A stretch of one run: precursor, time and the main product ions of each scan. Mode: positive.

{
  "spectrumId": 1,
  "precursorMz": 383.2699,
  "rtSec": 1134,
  "mass": [48.9032,111.0453,147.1125,149.1352,185.9620,254.8368,260.8098,264.1214,275.2041,281.1561,294.1450,311.1760,343.1311,346.1795],
  "intensity": [83,73,69,83,87,85,79,90,77,100,79,67,92,85]
}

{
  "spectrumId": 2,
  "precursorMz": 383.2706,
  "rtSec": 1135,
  "mass": [127.0970,131.1179,135.1158,146.1001,198.1239,207.1817,219.2002,239.1359,361.7785,381.2968,383.2751],
  "intensity": [8,9,8,8,9,7,9,7,8,7,100]
}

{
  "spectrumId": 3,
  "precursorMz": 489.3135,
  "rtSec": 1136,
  "mass": [226.9525,261.8257,284.9963,289.9062,328.9055,422.8730,431.3961,445.3476,450.2671,459.8369,469.3665,486.8245,487.3615,489.3203],
  "intensity": [8,5,5,6,5,5,10,5,5,6,11,7,14,100]
}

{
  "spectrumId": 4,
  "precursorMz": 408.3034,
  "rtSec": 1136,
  "mass": [178.1195,206.1517,220.1648,221.1738,223.1772,236.1572,248.1554,250.1760,264.1958,266.1716,280.1935,294.1681,362.2971,363.3033],
  "intensity": [24,16,19,95,14,18,13,100,19,33,14,14,14,14]
}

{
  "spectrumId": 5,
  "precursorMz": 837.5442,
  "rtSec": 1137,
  "mass": [88.9410,117.8754,158.9635,173.0773,221.1726,226.9490,250.1755,293.0323,362.9169,430.9030,501.0100,649.3486,815.4570,837.5540],
  "intensity": [13,12,13,18,17,40,22,12,14,16,13,13,13,100]
}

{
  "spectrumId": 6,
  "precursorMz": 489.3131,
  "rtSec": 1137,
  "mass": [133.0853,188.1012,211.2294,217.1072,265.9538,270.9937,301.2256,317.3219,423.2586,451.3544,469.3501,487.3041,487.3565,489.3198],
  "intensity": [3,4,3,4,3,3,6,3,4,4,4,5,4,100]
}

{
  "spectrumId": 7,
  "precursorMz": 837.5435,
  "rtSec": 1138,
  "mass": [173.0781,217.1058,221.1727,222.1807,226.9497,250.1761,263.9820,408.3019,409.3179,455.3139,566.8705,634.8809,702.8517,718.8457],
  "intensity": [40,42,41,56,83,71,39,100,45,64,40,60,44,37]
}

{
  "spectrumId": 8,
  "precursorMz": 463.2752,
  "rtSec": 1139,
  "mass": [129.9881,144.0785,232.1250,266.0337,349.0188,355.2258,375.2128,393.2108,408.3005,431.2799,460.2851,461.2947,461.3470,461.3749],
  "intensity": [36,26,27,30,26,100,29,66,37,27,38,26,34,30]
}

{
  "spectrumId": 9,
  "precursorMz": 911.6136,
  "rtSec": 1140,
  "mass": [180.1084,206.1665,226.9525,301.2117,408.3072,437.1759,441.3098,455.3033,463.2675,489.3288,523.4037,641.1460,760.4756,909.6202],
  "intensity": [60,70,100,81,72,62,63,57,68,67,69,55,55,60]
}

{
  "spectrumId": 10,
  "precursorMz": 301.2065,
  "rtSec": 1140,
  "mass": [120.0469,154.1254,161.0233,188.0965,198.1135,235.7571,245.0736,276.2591,283.1706,299.2110,299.2540],
  "intensity": [37,26,24,23,23,28,28,32,100,19,28]
}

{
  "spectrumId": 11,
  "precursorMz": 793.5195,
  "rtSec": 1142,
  "mass": [129.9879,189.0937,243.9463,300.9565,408.3174,456.3217,463.2729,534.0014,690.7268,728.6399,733.4671,777.0797,790.5342,793.5288],
  "intensity": [8,9,8,8,18,12,12,8,8,8,8,11,9,100]
}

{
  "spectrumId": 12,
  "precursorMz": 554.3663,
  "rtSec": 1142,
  "mass": [122.0590,158.9660,173.0784,232.1247,273.1015,301.2093,301.3054,401.2845,454.3787,465.3322,466.3373,487.2653,552.4788,554.3688],
  "intensity": [11,11,10,13,11,16,12,10,10,36,16,14,19,100]
}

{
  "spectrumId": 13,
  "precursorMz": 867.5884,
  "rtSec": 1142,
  "mass": [226.9500,294.9511,301.2075,407.2754,427.1746,441.3024,456.3138,460.2482,463.2801,533.2548,592.2583,593.2739,734.5140,867.6006],
  "intensity": [8,6,8,6,6,8,7,6,15,7,18,10,8,100]
}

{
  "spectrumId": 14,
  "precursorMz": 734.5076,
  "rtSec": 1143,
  "mass": [205.0617,217.1007,226.9501,262.1442,296.3372,307.1933,377.3086,463.2763,464.2793,474.3736,475.3755,665.4818,716.5164,734.5180],
  "intensity": [15,25,20,14,14,13,12,16,18,21,19,13,12,100]
}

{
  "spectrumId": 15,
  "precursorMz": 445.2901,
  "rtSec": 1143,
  "mass": [128.9486,242.9285,243.9400,265.1840,315.2487,362.9847,389.2836,406.0120,407.2923,407.3204,426.7766,441.1554,442.2980,443.3219],
  "intensity": [51,93,65,66,71,47,51,59,48,56,61,64,100,64]
}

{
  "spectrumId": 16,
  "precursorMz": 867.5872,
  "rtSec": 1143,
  "mass": [158.9613,226.9498,295.9816,301.2070,430.9189,534.2463,549.1485,592.2483,593.2740,627.4518,734.5181,865.6182,865.7480,867.5988],
  "intensity": [15,9,7,17,7,8,8,10,17,8,11,16,10,100]
}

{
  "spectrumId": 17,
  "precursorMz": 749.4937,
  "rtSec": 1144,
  "mass": [238.1713,250.1755,311.9285,437.2137,463.2749,464.0316,532.4629,545.3398,575.4925,577.3753,747.5372,747.6741,747.7172,749.5026],
  "intensity": [8,8,7,7,8,7,7,8,7,7,9,9,10,100]
}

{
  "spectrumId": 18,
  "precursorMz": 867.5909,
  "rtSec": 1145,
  "mass": [265.9620,430.9199,435.3641,441.3008,455.3237,456.6667,461.4343,527.8955,586.5239,593.2916,594.2882,699.5309,734.5142,827.0026],
  "intensity": [62,83,63,83,76,85,100,63,60,93,80,61,94,64]
}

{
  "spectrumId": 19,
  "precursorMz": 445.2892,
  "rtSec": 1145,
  "mass": [168.1810,226.9494,226.9874,243.9477,303.2310,403.2747,407.3398,427.3045,427.3621,442.2897,442.3287,442.3845,443.3310,443.4172],
  "intensity": [52,59,61,52,48,45,74,40,44,53,74,70,100,41]
}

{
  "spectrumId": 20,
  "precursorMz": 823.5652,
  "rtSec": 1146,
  "mass": [129.9837,146.9802,205.1278,216.9175,226.9534,355.0466,356.0824,385.2573,385.9687,430.9180,498.8894,573.1794,780.3644,823.5760],
  "intensity": [4,4,4,4,14,4,5,4,4,7,4,4,5,100]
}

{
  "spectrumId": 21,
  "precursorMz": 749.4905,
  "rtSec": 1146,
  "mass": [107.0902,129.9859,158.9639,215.1476,217.1064,339.1801,404.1935,454.2612,474.1303,573.3891,616.8876,617.5007,718.0376,746.6086],
  "intensity": [42,37,45,39,100,46,48,37,42,43,37,43,40,37]
}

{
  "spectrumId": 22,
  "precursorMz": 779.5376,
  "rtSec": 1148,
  "mass": [121.0364,158.9609,161.0834,184.0745,193.1659,226.9532,237.0324,311.0610,363.9171,381.3010,651.9293,776.5427,777.5478,779.5453],
  "intensity": [8,17,9,13,9,27,8,8,14,9,9,10,20,100]
}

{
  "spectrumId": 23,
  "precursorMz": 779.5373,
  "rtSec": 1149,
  "mass": [163.1407,200.9632,226.9494,226.9794,319.1889,355.1870,411.8296,430.8918,575.8571,665.7261,709.4854,762.7296,777.5513,779.5450],
  "intensity": [5,6,7,6,5,6,5,5,6,6,6,6,10,100]
}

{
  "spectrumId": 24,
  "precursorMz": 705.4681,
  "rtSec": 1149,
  "mass": [136.0589,200.9435,217.1302,226.9528,291.1647,419.2870,430.9116,515.3856,566.8804,566.9365,637.4341,703.3517,703.3984,705.4745],
  "intensity": [6,7,6,20,6,7,20,6,14,6,6,8,8,100]
}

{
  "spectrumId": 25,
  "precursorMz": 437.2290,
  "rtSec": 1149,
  "mass": [109.1009,147.1193,168.0299,217.1117,245.2155,254.8741,268.2217,301.2161,302.2968,306.9970,316.3061,379.6965,421.3553,437.2346],
  "intensity": [8,7,8,8,7,7,7,7,9,7,7,7,11,100]
}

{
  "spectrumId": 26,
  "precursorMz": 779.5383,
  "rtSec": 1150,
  "mass": [146.1158,158.9623,173.0737,184.0850,226.9449,441.2989,451.2935,504.2312,693.4940,695.5098,776.5896,776.7159,777.5430,779.5471],
  "intensity": [4,7,4,4,9,5,4,4,5,6,4,5,15,100]
}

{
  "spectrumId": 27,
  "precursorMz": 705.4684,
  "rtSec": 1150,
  "mass": [136.0583,158.9653,173.0768,217.1024,226.9520,228.9536,362.9185,379.9134,430.9106,498.8820,637.5391,703.2031,703.5640,705.4752],
  "intensity": [7,12,6,14,22,6,8,7,33,6,10,11,6,100]
}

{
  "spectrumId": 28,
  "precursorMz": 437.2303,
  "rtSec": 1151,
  "mass": [139.1429,161.1308,171.9768,214.9768,217.0978,301.2108,367.1199,369.1974,371.1677,401.2669,421.3620,435.3208,435.3597,437.2344],
  "intensity": [6,6,6,6,6,8,7,10,17,7,9,7,11,100]
}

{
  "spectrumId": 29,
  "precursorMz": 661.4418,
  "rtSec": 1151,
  "mass": [129.9828,146.1166,158.9629,175.1180,217.1041,226.9526,231.0727,349.2995,458.3141,487.2852,643.5890,658.3919,659.7511,661.4507],
  "intensity": [9,7,12,7,15,13,8,7,7,7,9,7,9,100]
}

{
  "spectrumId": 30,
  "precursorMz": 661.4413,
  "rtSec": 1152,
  "mass": [173.0792,217.1011,263.1608,284.1234,315.2082,324.9146,350.1784,379.2081,563.3970,595.4832,605.6400,659.4674,659.7314,661.4487],
  "intensity": [13,8,6,6,10,6,7,6,6,8,6,8,6,100]
}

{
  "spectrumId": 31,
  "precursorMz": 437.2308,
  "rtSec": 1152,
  "mass": [137.1336,163.1408,183.2059,236.9828,252.8795,357.3536,358.3523,370.1508,371.1666,376.1949,401.2474,405.3364,435.2078,437.2346],
  "intensity": [11,10,10,11,10,16,15,10,12,10,11,15,11,100]
}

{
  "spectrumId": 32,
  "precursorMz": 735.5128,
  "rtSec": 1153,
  "mass": [217.1048,226.9482,236.1462,327.2357,352.1220,362.9197,399.4877,463.2022,474.3822,599.1841,613.9717,733.5428,733.6021,735.5212],
  "intensity": [9,9,5,4,4,5,4,4,7,5,4,4,7,100]
}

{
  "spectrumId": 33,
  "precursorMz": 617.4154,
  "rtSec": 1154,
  "mass": [142.9394,173.0813,304.9782,327.2284,374.9649,499.9198,548.4618,550.4672,555.5221,557.5317,582.8140,613.8829,615.4396,617.4221],
  "intensity": [7,17,7,10,8,6,15,9,7,7,7,6,10,100]
}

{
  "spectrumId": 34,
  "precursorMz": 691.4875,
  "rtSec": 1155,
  "mass": [158.9570,217.1042,218.9259,226.9502,244.9070,431.0984,465.2088,575.3699,651.9681,667.2213,677.4915,689.5054,689.5566,691.4945],
  "intensity": [12,6,6,9,5,6,7,7,6,6,6,9,7,100]
}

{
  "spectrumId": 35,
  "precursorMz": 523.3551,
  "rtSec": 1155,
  "mass": [124.1233,178.2027,261.1562,285.1340,329.9784,385.2393,449.3172,465.3917,468.8477,490.4604,508.4607,509.3525,509.3996,523.3608],
  "intensity": [9,9,9,9,9,14,15,13,9,13,22,36,9,100]
}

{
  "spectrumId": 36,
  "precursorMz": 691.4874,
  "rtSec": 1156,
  "mass": [181.1593,226.9499,261.1280,362.9382,371.0711,463.2459,522.7556,540.8900,629.0114,657.9396,687.5965,688.4920,689.5012,691.4940],
  "intensity": [4,7,4,4,4,4,4,4,4,4,5,6,5,100]
}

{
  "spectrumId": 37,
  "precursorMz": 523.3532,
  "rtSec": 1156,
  "mass": [187.0191,261.0701,261.1220,323.0703,351.2377,385.2239,455.2786,456.3285,488.8479,508.4804,509.3651,509.4621,521.3740,523.3571],
  "intensity": [5,6,7,6,5,5,5,6,7,8,9,5,6,100]
}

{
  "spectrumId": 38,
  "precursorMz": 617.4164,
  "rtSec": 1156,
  "mass": [66.0479,129.9923,173.0761,174.1358,217.1065,441.3058,547.3434,548.4682,549.4511,572.4310,588.6721,615.5043,615.5657,617.4211],
  "intensity": [7,10,23,6,6,6,7,19,6,6,6,8,10,100]
}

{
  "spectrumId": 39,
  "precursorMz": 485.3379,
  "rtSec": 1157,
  "mass": [189.1118,190.1130,205.1613,226.9572,227.1300,239.2500,385.2322,386.2430,419.2514,442.3005,447.3629,482.1818,482.3159,483.2765],
  "intensity": [44,51,45,48,56,48,76,44,39,100,38,44,53,38]
}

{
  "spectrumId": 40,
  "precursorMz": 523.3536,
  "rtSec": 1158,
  "mass": [113.0913,149.0574,232.1884,250.2497,442.8953,453.1747,455.3022,461.3164,465.3591,482.3615,488.3302,490.4634,521.3803,523.3610],
  "intensity": [5,4,4,6,4,4,7,6,5,4,7,5,5,100]
}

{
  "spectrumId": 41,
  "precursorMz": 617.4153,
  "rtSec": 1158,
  "mass": [173.0776,251.1964,271.1743,337.2794,371.1789,404.2605,441.3008,498.3377,547.9494,548.4605,549.4775,614.3600,615.4863,615.8483],
  "intensity": [100,13,14,13,15,15,13,13,13,29,20,13,14,13]
}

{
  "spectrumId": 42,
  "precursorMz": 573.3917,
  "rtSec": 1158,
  "mass": [144.9263,167.0155,174.0773,217.0844,300.9738,371.1716,422.2239,423.2347,436.9298,530.3788,552.5903,569.3532,570.8169,573.3978],
  "intensity": [8,8,7,7,8,8,7,7,7,7,9,7,7,100]
}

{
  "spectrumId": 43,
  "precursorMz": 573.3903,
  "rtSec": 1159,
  "mass": [149.0763,173.0828,200.1429,226.9434,342.1536,425.9358,426.1494,432.9226,465.3246,467.1382,485.1789,489.3087,571.3951,573.3928],
  "intensity": [6,7,6,7,5,6,6,6,8,7,6,5,10,100]
}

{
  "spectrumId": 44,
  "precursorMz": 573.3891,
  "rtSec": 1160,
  "mass": [164.0087,173.0723,179.1019,420.8615,441.3099,467.2802,515.4283,535.4124,560.4576,570.3580,570.8732,571.3634,571.4247,573.3969],
  "intensity": [4,4,4,4,6,4,4,4,4,4,4,7,4,100]
}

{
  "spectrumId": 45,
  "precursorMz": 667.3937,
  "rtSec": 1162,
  "mass": [158.9625,217.1049,226.9487,251.1258,352.8873,362.9234,385.2335,394.2058,430.9154,537.3013,603.4404,663.5300,664.4501,667.4036],
  "intensity": [10,7,18,7,6,6,8,7,10,8,8,6,6,100]
}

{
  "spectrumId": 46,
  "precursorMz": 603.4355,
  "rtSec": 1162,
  "mass": [173.0760,182.0171,239.1050,295.0972,325.2411,439.1654,467.3344,469.9361,557.3711,564.3188,595.5479,601.4044,601.4901,603.4398],
  "intensity": [7,8,4,4,4,5,4,5,5,6,4,5,7,100]
}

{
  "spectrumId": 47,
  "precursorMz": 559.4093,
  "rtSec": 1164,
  "mass": [187.7897,226.9673,303.1381,320.0783,347.1677,435.3195,493.1375,507.6786,515.9005,556.1543,556.4642,557.1642,557.5097,559.4140],
  "intensity": [5,5,4,4,4,5,4,5,4,4,4,5,5,100]
}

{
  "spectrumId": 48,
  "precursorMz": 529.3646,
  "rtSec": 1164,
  "mass": [123.9481,215.2603,234.9583,339.9884,347.1640,401.1315,419.2460,442.2152,471.2899,494.0396,494.7920,526.3066,527.4025,529.3672],
  "intensity": [11,6,9,6,7,7,7,7,8,8,8,8,10,100]
}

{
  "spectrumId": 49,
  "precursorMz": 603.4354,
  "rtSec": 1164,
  "mass": [173.0767,226.9547,294.8201,341.9657,351.2191,430.9073,535.4353,569.3557,569.8544,590.7582,600.0148,600.4195,601.3432,603.4398],
  "intensity": [11,13,7,8,8,7,8,7,10,10,8,8,7,100]
}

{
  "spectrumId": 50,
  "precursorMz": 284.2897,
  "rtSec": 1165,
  "mass": [102.0968,116.1059,125.0944,137.1291,139.9355,155.9363,180.9260,183.0768,186.1842,217.1099,228.9962,259.9999,268.1992,284.2934],
  "intensity": [6,11,5,5,6,5,7,6,6,5,6,5,6,100]
}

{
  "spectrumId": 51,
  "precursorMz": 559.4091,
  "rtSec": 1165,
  "mass": [205.1639,209.2033,275.1111,281.2256,307.0322,348.2854,405.2646,419.7278,530.2034,530.3179,556.3322,557.1752,557.4410,557.5060],
  "intensity": [55,61,61,56,57,56,62,68,64,69,57,100,93,79]
}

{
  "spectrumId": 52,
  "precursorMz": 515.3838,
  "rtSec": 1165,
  "mass": [67.0952,99.9682,224.1727,226.9530,243.9300,294.9413,348.2297,382.7203,396.8107,451.1887,474.1512,477.3323,501.5140,513.3044],
  "intensity": [78,84,81,76,74,71,100,76,71,71,71,71,79,78]
}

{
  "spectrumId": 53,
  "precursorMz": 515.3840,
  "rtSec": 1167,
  "mass": [158.9603,203.0856,226.8902,226.9496,235.0022,243.9432,307.7936,314.2946,379.9266,421.2265,445.3154,455.1555,512.3192,515.3892],
  "intensity": [6,6,7,12,7,6,5,6,7,5,6,7,7,100]
}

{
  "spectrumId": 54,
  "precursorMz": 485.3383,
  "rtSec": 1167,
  "mass": [145.9536,163.1438,167.0797,288.7188,425.3452,441.2917,441.8821,442.3022,443.3076,465.4422,470.3071,482.2621,483.2845,485.3434],
  "intensity": [9,9,10,9,11,46,8,17,14,9,9,13,10,100]
}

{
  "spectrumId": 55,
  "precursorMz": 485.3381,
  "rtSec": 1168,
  "mass": [147.1127,173.0993,203.1851,284.3091,351.9550,370.9798,441.2925,442.3004,464.4600,469.0524,482.2708,482.7862,483.3651,485.3450],
  "intensity": [7,8,8,10,8,8,20,11,7,8,12,8,8,100]
}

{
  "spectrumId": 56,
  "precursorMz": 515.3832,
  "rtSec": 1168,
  "mass": [137.1435,158.1091,158.9690,173.0810,175.9549,198.0516,226.9491,243.9411,311.1307,322.2772,323.0387,357.9961,371.1754,512.8199],
  "intensity": [84,65,64,67,83,65,100,74,81,65,65,65,74,75]
}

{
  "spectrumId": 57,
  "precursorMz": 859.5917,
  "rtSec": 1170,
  "mass": [173.0618,187.1139,190.0164,217.1096,226.9546,315.9328,441.2953,442.2995,443.2963,443.3658,473.9424,729.5777,730.1154,839.7793],
  "intensity": [7,8,7,6,15,8,100,32,11,8,7,7,7,6]
}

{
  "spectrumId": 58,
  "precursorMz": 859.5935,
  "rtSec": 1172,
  "mass": [144.9236,158.9757,226.9496,364.1938,396.2122,430.9097,434.3615,441.2935,442.3000,443.2210,447.8970,498.9721,588.1498,856.6053],
  "intensity": [8,6,8,8,7,12,6,100,27,7,10,6,7,6]
}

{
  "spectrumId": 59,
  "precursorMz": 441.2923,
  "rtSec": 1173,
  "mass": [202.8775,227.9996,255.0197,302.9886,310.0518,315.1626,371.1588,395.2765,421.3835,438.2364,439.1603,439.2469,439.3658,441.2970],
  "intensity": [2,2,2,2,1,2,3,2,1,5,2,2,3,100]
}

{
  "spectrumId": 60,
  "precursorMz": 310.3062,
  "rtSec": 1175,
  "mass": [107.9666,114.0921,139.1448,149.1313,153.1278,170.1520,239.8838,240.2281,275.2748,293.2812,294.2873,308.1578,308.2415,310.3095],
  "intensity": [5,5,5,6,5,5,5,6,17,15,6,9,5,100]
}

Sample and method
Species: Peltigera hymenina (lichen)
MS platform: maXis
Method: UHPLC C18, Maxis Q-TOF, positive ESI
Material: lichen surface scrape
Extract: 50:50 acetonitrile/water
Dataset: Peltigera sp Lichen Average Surface Scrape
